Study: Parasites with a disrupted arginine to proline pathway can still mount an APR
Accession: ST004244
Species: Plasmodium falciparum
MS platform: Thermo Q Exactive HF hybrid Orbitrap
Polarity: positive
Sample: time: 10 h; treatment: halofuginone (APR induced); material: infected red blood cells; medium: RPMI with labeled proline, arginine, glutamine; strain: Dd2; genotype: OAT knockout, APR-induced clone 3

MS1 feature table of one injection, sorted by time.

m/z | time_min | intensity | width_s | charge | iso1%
214.090 | 0.21 | 5.7e5 | 1 | 1 | 11
214.090 | 0.25 | 4.6e5 | 1 | 1 | 11
84.056 | 0.44 | 3.3e6 | 1 | - | -
161.082 | 0.44 | 3.1e6 | 1 | 1 | 8
196.170 | 0.44 | 2.5e6 | 2 | 1 | 13
212.074 | 0.44 | 2.1e6 | 2 | 1 | 10
124.083 | 0.44 | 2.1e6 | 1 | 1 | 3
179.093 | 0.44 | 2.0e6 | 1 | 1 | 7
81.045 | 0.44 | 2.0e6 | 1 | 1 | 2
77.038 | 0.44 | 1.6e6 | 1 | 1 | 7
107.060 | 0.44 | 1.3e6 | 1 | 1 | 7
94.052 | 0.44 | 1.1e6 | 1 | - | -
149.082 | 0.44 | 1.1e6 | 1 | - | -
135.079 | 0.44 | 9.7e5 | 1 | - | -
160.023 | 0.44 | 7.5e5 | 1 | 1 | 7
120.056 | 0.44 | 6.5e5 | 1 | - | -
112.063 | 0.44 | 6.1e5 | 1 | - | -
100.063 | 0.44 | 5.0e5 | 1 | - | -
215.087 | 0.44 | 5.0e5 | 1 | - | -
98.047 | 0.44 | 3.8e5 | 1 | - | -
194.154 | 0.47 | 1.0e6 | 3 | 1 | 10
171.149 | 0.47 | 7.4e5 | 3 | - | -
141.000 | 0.48 | 2.7e6 | 2 | 1 | 8
77.039 | 0.48 | 1.0e6 | 2 | 1 | 9
212.074 | 0.48 | 7.8e5 | 2 | - | -
215.089 | 0.48 | 6.8e5 | 2 | - | -
231.116 | 0.49 | 2.6e6 | 2 | 1 | 8
259.147 | 0.49 | 6.5e5 | 2 | 1 | 13
100.076 | 0.49 | 3.2e6 | 1 | 1 | 6
173.201 | 0.50 | 1.7e6 | 3 | - | -
195.088 | 0.50 | 1.1e6 | 7 | - | -
100.076 | 0.50 | 3.1e6 | 3 | 1 | 6
199.189 | 0.51 | 4.8e5 | 8 | - | -
173.201 | 0.53 | 1.7e6 | 1 | 1 | 12
169.170 | 0.54 | 1.5e6 | 5 | 1 | 12
324.076 | 0.54 | 4.4e5 | 23 | - | -
202.236 | 0.54 | 1.3e6 | 5 | - | -
172.189 | 0.54 | 3.9e5 | 3 | 1 | 7
100.112 | 0.55 | 2.7e6 | 1 | - | -
146.154 | 0.55 | 8.5e5 | 6 | - | -
145.170 | 0.56 | 2.3e6 | 3 | - | -
173.201 | 0.56 | 1.7e6 | 6 | - | -
118.065 | 0.56 | 5.3e5 | 4 | - | -
143.154 | 0.56 | 4.1e5 | 20 | - | -
158.027 | 0.57 | 1.3e6 | 3 | - | -
100.112 | 0.58 | 2.6e6 | 9 | - | -
169.170 | 0.58 | 1.4e6 | 7 | - | -
130.159 | 0.58 | 5.3e5 | 8 | - | -
186.222 | 0.59 | 2.0e6 | 2 | - | -
141.000 | 0.60 | 4.6e5 | 18 | - | -
130.159 | 0.62 | 5.2e5 | 11 | - | -
128.143 | 0.62 | 3.5e6 | 2 | - | -
146.154 | 0.62 | 8.5e5 | 5 | - | -
100.076 | 0.65 | 2.6e6 | 2 | - | -
145.170 | 0.65 | 1.7e6 | 1 | - | -
118.065 | 0.65 | 4.1e5 | 6 | - | -
103.131 | 0.66 | 3.3e6 | 1 | - | -
103.131 | 0.67 | 3.5e6 | 4 | - | -
128.143 | 0.67 | 2.9e6 | 4 | - | -
145.170 | 0.67 | 1.9e6 | 2 | - | -
118.123 | 0.67 | 1.7e6 | 4 | - | -
146.154 | 0.67 | 6.9e5 | 4 | - | -
158.027 | 0.69 | 7.1e5 | 2 | - | -
195.088 | 0.69 | 1.1e6 | 3 | - | -
116.107 | 0.69 | 4.0e5 | 22 | - | -
145.170 | 0.70 | 1.8e6 | 1 | - | -
169.170 | 0.71 | 8.0e5 | 3 | - | -
202.236 | 0.71 | 7.2e5 | 1 | - | -
118.065 | 0.71 | 3.9e5 | 2 | - | -
186.222 | 0.73 | 1.5e6 | 3 | - | -
173.201 | 0.73 | 1.1e6 | 9 | - | -
171.186 | 0.74 | 2.4e6 | 2 | - | -
128.144 | 0.74 | 2.3e6 | 4 | - | -
145.170 | 0.74 | 1.9e6 | 9 | - | -
158.027 | 0.76 | 9.1e5 | 5 | - | -
100.112 | 0.77 | 1.9e6 | 1 | - | -
186.222 | 0.77 | 1.4e6 | 1 | - | -
195.088 | 0.77 | 1.2e6 | 6 | - | -
100.076 | 0.77 | 2.7e6 | 2 | - | -
146.154 | 0.77 | 6.1e5 | 3 | - | -
118.065 | 0.77 | 4.2e5 | 4 | - | -
103.131 | 0.79 | 3.0e6 | 3 | - | -
186.222 | 0.79 | 1.3e6 | 2 | - | -
146.154 | 0.79 | 6.1e5 | 3 | - | -
100.112 | 0.80 | 1.9e6 | 4 | - | -
186.222 | 0.81 | 1.2e6 | 2 | - | -
169.170 | 0.81 | 7.6e5 | 4 | - | -
171.186 | 0.82 | 2.4e6 | 7 | - | -
146.154 | 0.83 | 5.8e5 | 2 | - | -
199.189 | 0.83 | 4.2e5 | 2 | 1 | 9
118.065 | 0.83 | 4.2e5 | 2 | - | -
100.076 | 0.86 | 2.6e6 | 9 | - | -
158.027 | 0.86 | 7.9e5 | 4 | - | -
146.154 | 0.87 | 5.7e5 | 7 | - | -
173.201 | 0.88 | 8.8e5 | 1 | - | -
199.189 | 0.88 | 4.4e5 | 2 | - | -
118.065 | 0.88 | 3.9e5 | 2 | - | -
125.090 | 0.89 | 5.6e5 | 2 | - | -
169.170 | 0.89 | 6.4e5 | 3 | - | -
158.027 | 0.90 | 8.8e5 | 2 | - | -
171.186 | 0.91 | 2.2e6 | 8 | - | -
100.112 | 0.91 | 1.6e6 | 3 | - | -
186.222 | 0.91 | 1.2e6 | 3 | - | -
173.201 | 0.91 | 7.5e5 | 2 | - | -
158.027 | 0.93 | 8.6e5 | 3 | - | -
169.170 | 0.93 | 5.8e5 | 3 | - | -
118.065 | 0.95 | 4.1e5 | 4 | - | -
100.112 | 0.95 | 1.4e6 | 2 | - | -
186.222 | 0.95 | 1.1e6 | 1 | - | -
100.076 | 0.95 | 2.7e6 | 4 | - | -
173.201 | 0.99 | 5.8e5 | 2 | - | -
118.065 | 1.00 | 3.9e5 | 3 | - | -
158.027 | 1.00 | 9.3e5 | 3 | - | -
173.201 | 1.01 | 6.1e5 | 8 | - | -
100.076 | 1.02 | 2.6e6 | 6 | - | -
145.170 | 1.02 | 1.1e6 | 5 | - | -
169.170 | 1.02 | 5.6e5 | 17 | - | -
75.100 | 1.02 | 1.4e6 | 1 | - | -
118.123 | 1.03 | 8.6e5 | 2 | - | -
118.065 | 1.03 | 3.8e5 | 1 | - | -
195.088 | 1.03 | 1.5e6 | 15 | - | -
186.222 | 1.03 | 1.1e6 | 1 | - | -
153.077 | 1.03 | 3.9e5 | 6 | - | -
158.027 | 1.05 | 8.7e5 | 2 | - | -
199.189 | 1.06 | 4.1e5 | 2 | - | -
195.088 | 1.07 | 1.4e6 | 2 | - | -
186.222 | 1.08 | 1.0e6 | 3 | - | -
125.090 | 1.09 | 7.0e5 | 1 | - | -
100.076 | 1.09 | 2.5e6 | 3 | - | -
158.027 | 1.09 | 9.2e5 | 4 | - | -
118.065 | 1.09 | 4.4e5 | 4 | - | -
186.222 | 1.11 | 1.1e6 | 5 | - | -
118.123 | 1.11 | 7.6e5 | 2 | - | -
153.077 | 1.11 | 4.2e5 | 3 | - | -
250.987 | 1.11 | 1.7e6 | 2 | - | -
100.112 | 1.11 | 1.2e6 | 4 | - | -
125.090 | 1.11 | 9.0e5 | 2 | - | -
265.003 | 1.11 | 5.2e5 | 2 | - | -
195.088 | 1.12 | 1.6e6 | 3 | - | -
171.186 | 1.12 | 2.1e6 | 6 | - | -
100.076 | 1.13 | 2.6e6 | 3 | - | -
118.123 | 1.13 | 6.2e5 | 2 | - | -
158.027 | 1.14 | 7.7e5 | 3 | - | -
100.076 | 1.14 | 2.6e6 | 1 | - | -
250.988 | 1.14 | 2.2e6 | 5 | - | -
272.969 | 1.14 | 7.2e5 | 18 | - | -
269.034 | 1.14 | 7.0e5 | 18 | 1 | 6
265.003 | 1.14 | 6.6e5 | 14 | - | -
341.103 | 1.14 | 6.2e5 | 18 | - | -
324.076 | 1.14 | 5.1e5 | 9 | - | -
100.076 | 1.16 | 2.5e6 | 3 | - | -
75.100 | 1.16 | 9.6e5 | 4 | - | -
199.189 | 1.16 | 5.0e5 | 7 | 1 | 7
171.186 | 1.16 | 2.0e6 | 4 | - | -
128.144 | 1.16 | 1.6e6 | 4 | - | -
196.170 | 1.17 | 2.7e6 | 10 | 1 | 11
173.201 | 1.17 | 4.6e5 | 4 | - | -
100.076 | 1.19 | 2.6e6 | 3 | - | -
153.077 | 1.20 | 4.6e5 | 2 | - | -
145.170 | 1.21 | 7.9e5 | 1 | - | -
146.154 | 1.21 | 4.1e5 | 2 | - | -
171.186 | 1.21 | 2.1e6 | 1 | - | -
195.088 | 1.21 | 1.8e6 | 6 | - | -
250.987 | 1.21 | 1.7e6 | 3 | - | -
128.144 | 1.21 | 1.5e6 | 2 | - | -
186.222 | 1.21 | 1.0e6 | 2 | - | -
173.201 | 1.21 | 4.0e5 | 6 | - | -
103.131 | 1.23 | 1.3e6 | 3 | - | -
118.123 | 1.23 | 5.6e5 | 1 | - | -
158.027 | 1.23 | 9.0e5 | 6 | - | -
169.170 | 1.24 | 4.5e5 | 8 | - | -
100.076 | 1.24 | 2.7e6 | 2 | - | -
128.143 | 1.24 | 1.5e6 | 5 | - | -
186.222 | 1.26 | 1.0e6 | 3 | - | -
250.987 | 1.27 | 1.5e6 | 3 | - | -
103.131 | 1.27 | 1.2e6 | 2 | - | -
355.063 | 1.27 | 8.5e5 | 10 | 1 | 23
118.123 | 1.27 | 4.6e5 | 2 | - | -
100.076 | 1.28 | 2.5e6 | 3 | - | -
100.076 | 1.30 | 2.8e6 | 2 | - | -
195.088 | 1.30 | 1.9e6 | 6 | - | -
171.185 | 1.30 | 1.8e6 | 6 | - | -
186.222 | 1.30 | 1.0e6 | 4 | - | -
153.077 | 1.30 | 5.2e5 | 3 | - | -
197.173 | 1.30 | 3.7e5 | 4 | - | -
100.076 | 1.31 | 2.8e6 | 3 | - | -
158.027 | 1.31 | 8.6e5 | 4 | - | -
118.065 | 1.31 | 3.8e5 | 1 | - | -
195.088 | 1.32 | 1.8e6 | 1 | - | -
250.987 | 1.32 | 1.4e6 | 4 | - | -
118.065 | 1.33 | 4.1e5 | 4 | - | -
195.088 | 1.34 | 1.9e6 | 1 | - | -
100.112 | 1.34 | 7.3e5 | 5 | - | -
153.077 | 1.34 | 5.0e5 | 3 | - | -
195.088 | 1.36 | 2.1e6 | 3 | - | -
279.093 | 1.36 | 7.1e5 | 16 | - | -
153.077 | 1.36 | 5.5e5 | 2 | - | -
197.173 | 1.36 | 4.0e5 | 4 | - | -
100.076 | 1.37 | 2.9e6 | 2 | - | -
186.222 | 1.37 | 1.1e6 | 2 | - | -
265.003 | 1.38 | 1.9e6 | 2 | - | -
100.076 | 1.39 | 2.5e6 | 1 | - | -
186.222 | 1.39 | 1.1e6 | 2 | - | -
265.003 | 1.40 | 2.3e6 | 2 | 1 | 3
195.088 | 1.41 | 2.0e6 | 2 | - | -
197.173 | 1.41 | 3.9e5 | 4 | - | -
125.090 | 1.42 | 1.3e6 | 2 | - | -
100.076 | 1.42 | 2.8e6 | 2 | - | -
100.112 | 1.42 | 6.0e5 | 2 | - | -
196.170 | 1.43 | 2.9e6 | 15 | - | -
153.077 | 1.43 | 5.8e5 | 4 | - | -
171.186 | 1.44 | 1.2e6 | 1 | - | -
125.090 | 1.44 | 1.5e6 | 2 | - | -
186.222 | 1.44 | 1.1e6 | 2 | - | -
158.027 | 1.45 | 8.3e5 | 2 | - | -
196.170 | 1.47 | 3.1e6 | 3 | 1 | 0
201.233 | 1.47 | 2.4e6 | 3 | - | -
186.222 | 1.47 | 1.0e6 | 2 | - | -
128.144 | 1.47 | 9.8e5 | 3 | - | -
100.112 | 1.47 | 5.1e5 | 4 | - | -
103.131 | 1.47 | 6.7e5 | 2 | - | -
195.088 | 1.49 | 2.1e6 | 2 | 1 | 9
250.988 | 1.49 | 1.3e6 | 3 | - | -
118.065 | 1.50 | 3.9e5 | 4 | - | -
153.077 | 1.50 | 6.6e5 | 3 | 1 | 8
197.173 | 1.50 | 4.3e5 | 6 | 1 | 8
171.186 | 1.51 | 1.1e6 | 4 | - | -
153.077 | 1.51 | 6.5e5 | 2 | - | -
100.076 | 1.52 | 3.1e6 | 4 | - | -
118.065 | 1.52 | 4.2e5 | 2 | - | -
100.076 | 1.54 | 2.9e6 | 2 | - | -
195.088 | 1.54 | 2.2e6 | 6 | - | -
118.065 | 1.54 | 3.9e5 | 4 | - | -
216.085 | 1.55 | 5.5e5 | 7 | - | -
100.112 | 1.56 | 4.0e5 | 2 | - | -
171.185 | 1.58 | 7.5e5 | 3 | - | -
100.076 | 1.58 | 2.8e6 | 2 | - | -
158.027 | 1.58 | 8.5e5 | 1 | - | -
103.131 | 1.59 | 3.8e5 | 2 | 1 | 3
195.088 | 1.61 | 1.7e6 | 1 | - | -
186.222 | 1.62 | 9.2e5 | 2 | - | -
128.143 | 1.63 | 5.7e5 | 14 | - | -
250.987 | 1.63 | 7.3e5 | 3 | - | -
171.186 | 1.63 | 5.6e5 | 11 | - | -
125.091 | 1.64 | 1.3e6 | 1 | - | -
158.027 | 1.64 | 8.3e5 | 2 | - | -
369.351 | 1.67 | 3.9e5 | 7 | 1 | 26
196.170 | 1.67 | 2.8e6 | 2 | - | -
195.088 | 1.67 | 1.4e6 | 2 | - | -
663.453 | 1.67 | 9.3e5 | 4 | 1 | 46
660.555 | 1.67 | 8.6e5 | 4 | 1 | 47
684.201 | 1.67 | 7.4e5 | 4 | 1 | 58
686.570 | 1.67 | 3.9e5 | 4 | 1 | 46
662.572 | 1.67 | 3.9e5 | 3 | 1 | 47
118.065 | 1.67 | 3.8e5 | 2 | - | -
610.183 | 1.68 | 1.6e6 | 4 | 1 | 47
636.556 | 1.68 | 1.0e6 | 3 | 1 | 43
634.540 | 1.68 | 8.7e5 | 3 | 1 | 40
339.289 | 1.68 | 7.8e5 | 5 | 1 | 24
658.540 | 1.68 | 5.0e5 | 3 | 1 | 42
638.571 | 1.68 | 9.9e5 | 3 | 1 | 45
612.555 | 1.68 | 3.9e5 | 3 | 1 | 37
158.027 | 1.69 | 7.9e5 | 4 | - | -
536.165 | 1.69 | 1.4e6 | 4 | 1 | 40
313.273 | 1.69 | 3.8e5 | 13 | 1 | 21
447.346 | 1.70 | 7.6e5 | 4 | 1 | 29
172.115 | 1.70 | 4.0e5 | 1 | - | -
198.185 | 1.71 | 3.4e6 | 2 | - | -
683.365 | 1.71 | 1.7e6 | 5 | - | -
201.233 | 1.71 | 1.1e6 | 1 | - | -
186.222 | 1.71 | 8.3e5 | 2 | - | -
72.702 | 1.71 | 4.6e5 | 5 | - | -
72.703 | 1.72 | 4.7e5 | 3 | - | -
158.027 | 1.72 | 7.1e5 | 1 | - | -
336.325 | 1.72 | 5.2e5 | 5 | 1 | 24
391.284 | 1.72 | 1.1e6 | 5 | - | -
172.115 | 1.72 | 1.0e6 | 2 | - | -
409.183 | 1.73 | 7.3e5 | 4 | 1 | 22
100.076 | 1.73 | 2.1e6 | 2 | - | -
102.128 | 1.74 | 3.2e6 | 1 | - | -
198.185 | 1.74 | 3.4e6 | 4 | - | -
171.138 | 1.75 | 9.4e5 | 5 | 1 | 10
383.330 | 1.75 | 6.7e5 | 4 | 1 | 28
363.252 | 1.75 | 4.4e5 | 5 | 1 | 27
125.091 | 1.75 | 1.3e6 | 1 | - | -
530.442 | 1.76 | 6.7e5 | 6 | - | -
403.305 | 1.76 | 3.8e5 | 4 | 1 | 27
102.128 | 1.76 | 3.3e6 | 4 | - | -
526.411 | 1.76 | 4.2e5 | 6 | - | -
528.426 | 1.77 | 1.0e6 | 6 | 1 | 34
502.410 | 1.77 | 9.2e5 | 7 | 1 | 32
172.115 | 1.78 | 1.5e6 | 6 | 1 | 10
149.023 | 1.78 | 1.3e6 | 9 | 1 | 10
425.304 | 1.78 | 4.6e5 | 4 | 1 | 24
251.047 | 1.78 | 4.5e5 | 4 | 1 | 15
279.159 | 1.79 | 4.3e5 | 5 | 1 | 19
198.185 | 1.80 | 3.2e6 | 1 | - | -
196.170 | 1.80 | 2.5e6 | 2 | - | -
163.075 | 1.80 | 1.2e6 | 5 | 1 | 10
343.153 | 1.80 | 4.5e5 | 4 | 1 | 22
730.681 | 1.81 | 1.4e6 | 4 | 1 | 48
713.654 | 1.81 | 5.1e5 | 4 | 1 | 45
116.053 | 1.81 | 5.0e5 | 6 | - | -
269.247 | 1.81 | 4.5e5 | 5 | - | -
255.232 | 1.81 | 3.9e5 | 5 | 1 | 19
531.408 | 1.81 | 1.9e6 | 4 | 1 | 33
198.185 | 1.83 | 3.4e6 | 2 | - | -
196.170 | 1.83 | 2.6e6 | 2 | - | -
657.592 | 1.83 | 2.3e6 | 4 | 1 | 47
512.301 | 1.83 | 1.4e6 | 4 | 1 | 32
687.630 | 1.83 | 1.4e6 | 4 | - | -
546.285 | 1.83 | 8.4e5 | 4 | - | -
683.607 | 1.83 | 5.8e5 | 4 | 1 | 50
438.227 | 1.83 | 5.4e5 | 3 | 1 | 28
447.383 | 1.83 | 5.0e5 | 4 | 1 | 35
478.316 | 1.83 | 4.5e5 | 4 | 1 | 24
149.060 | 1.83 | 4.2e5 | 4 | - | -
229.143 | 1.83 | 4.1e5 | 7 | - | -
241.216 | 1.83 | 4.0e5 | 4 | 1 | 16
76.179 | 1.83 | 3.8e5 | 4 | - | -
149.096 | 1.83 | 1.2e6 | 7 | - | -
270.279 | 1.85 | 1.1e6 | 3 | 1 | 20
223.988 | 1.85 | 9.3e5 | 5 | - | -
227.200 | 1.85 | 4.9e5 | 5 | 1 | 18
421.317 | 1.85 | 5.1e5 | 4 | 1 | 23
393.285 | 1.86 | 2.2e6 | 4 | 1 | 23
376.259 | 1.86 | 8.1e5 | 4 | 1 | 22
729.649 | 1.86 | 4.8e5 | 4 | 1 | 46
157.050 | 1.88 | 5.7e5 | 4 | - | -
277.128 | 1.88 | 2.0e6 | 4 | - | -
203.091 | 1.88 | 7.0e5 | 5 | 1 | 10
449.148 | 1.89 | 1.7e6 | 4 | 1 | 22
522.238 | 1.89 | 1.0e6 | 4 | 1 | 28
77.957 | 1.89 | 8.6e5 | 3 | - | -
78.068 | 1.89 | 6.9e5 | 3 | - | -
699.602 | 1.89 | 6.2e5 | 6 | 1 | 43
78.068 | 1.89 | 4.2e5 | 3 | - | -
77.956 | 1.89 | 1.4e6 | 3 | - | -
747.679 | 1.89 | 1.4e6 | 4 | 1 | 25
650.644 | 1.89 | 5.4e5 | 3 | 1 | 54
175.403 | 1.89 | 4.1e5 | 3 | - | -
648.628 | 1.90 | 3.2e6 | 3 | - | -
630.618 | 1.90 | 1.1e6 | 3 | - | -
329.149 | 1.90 | 6.1e5 | 4 | 1 | 18
284.294 | 1.90 | 4.7e5 | 3 | 1 | 19
196.170 | 1.90 | 2.6e6 | 5 | - | -
746.676 | 1.91 | 2.6e6 | 4 | - | -
723.600 | 1.91 | 4.5e5 | 3 | 1 | 53
174.149 | 1.91 | 4.3e5 | 3 | - | -
198.185 | 1.91 | 3.6e6 | 5 | - | -
267.172 | 1.91 | 3.0e6 | 3 | 1 | 13
649.632 | 1.91 | 1.4e6 | 3 | - | -
646.613 | 1.91 | 1.4e6 | 3 | 1 | 52
98.984 | 1.91 | 7.8e5 | 4 | - | -
631.621 | 1.91 | 5.5e5 | 3 | - | -
622.612 | 1.91 | 5.3e5 | 3 | 1 | 44
628.602 | 1.91 | 4.8e5 | 3 | 1 | 47
156.138 | 1.92 | 6.4e5 | 4 | 1 | 11
211.109 | 1.92 | 4.8e5 | 4 | - | -
178.086 | 1.93 | 5.9e5 | 3 | 1 | 10
210.112 | 1.93 | 5.6e5 | 3 | 1 | 11
119.086 | 1.94 | 6.7e5 | 1 | - | -
568.566 | 1.95 | 1.2e6 | 3 | 1 | 35
115.075 | 1.95 | 6.5e5 | 4 | - | -
123.081 | 1.95 | 5.7e5 | 7 | - | -
566.550 | 1.95 | 5.2e5 | 3 | 1 | 39
135.080 | 1.95 | 1.3e6 | 1 | - | -
520.508 | 1.96 | 1.3e6 | 3 | 1 | 36
538.519 | 1.96 | 2.3e6 | 3 | 1 | 40
135.080 | 1.97 | 2.9e6 | 1 | - | -
91.054 | 1.97 | 8.9e5 | 1 | - | -
375.154 | 1.97 | 5.4e5 | 3 | 1 | 23
540.535 | 1.97 | 4.6e5 | 3 | 1 | 38
637.623 | 1.97 | 9.5e5 | 3 | 1 | 38
269.128 | 1.97 | 9.0e5 | 6 | - | -
488.300 | 1.97 | 7.6e5 | 3 | 1 | 23
74.096 | 1.97 | 1.6e6 | 2 | - | -
163.075 | 1.97 | 7.4e5 | 4 | - | -
135.080 | 1.98 | 3.0e6 | 3 | - | -
282.141 | 1.98 | 7.4e5 | 3 | - | -
239.127 | 1.98 | 6.5e5 | 5 | 1 | 14
437.193 | 1.98 | 2.9e6 | 3 | - | -
103.801 | 1.98 | 6.7e5 | 4 | - | -
103.802 | 1.98 | 6.1e5 | 3 | - | -
108.058 | 1.98 | 3.8e5 | 4 | - | -
197.173 | 1.99 | 4.5e5 | 41 | - | -
107.085 | 2.00 | 1.0e6 | 4 | 1 | 10
397.200 | 2.00 | 1.0e6 | 4 | 1 | 33
91.054 | 2.00 | 1.0e6 | 3 | - | -
295.117 | 2.00 | 9.9e5 | 3 | 1 | 17
438.196 | 2.00 | 8.0e5 | 3 | - | -
244.190 | 2.00 | 3.1e6 | 3 | 1 | 14
74.096 | 2.00 | 1.7e6 | 1 | - | -
208.169 | 2.00 | 1.5e6 | 2 | 1 | 14
191.143 | 2.00 | 5.8e5 | 3 | 1 | 14
387.192 | 2.01 | 2.8e6 | 3 | 1 | 19
431.384 | 2.01 | 1.4e6 | 3 | 1 | 22
209.154 | 2.01 | 9.1e5 | 4 | 1 | 20
173.132 | 2.01 | 5.0e5 | 3 | 1 | 16
192.138 | 2.01 | 1.1e6 | 1 | - | -
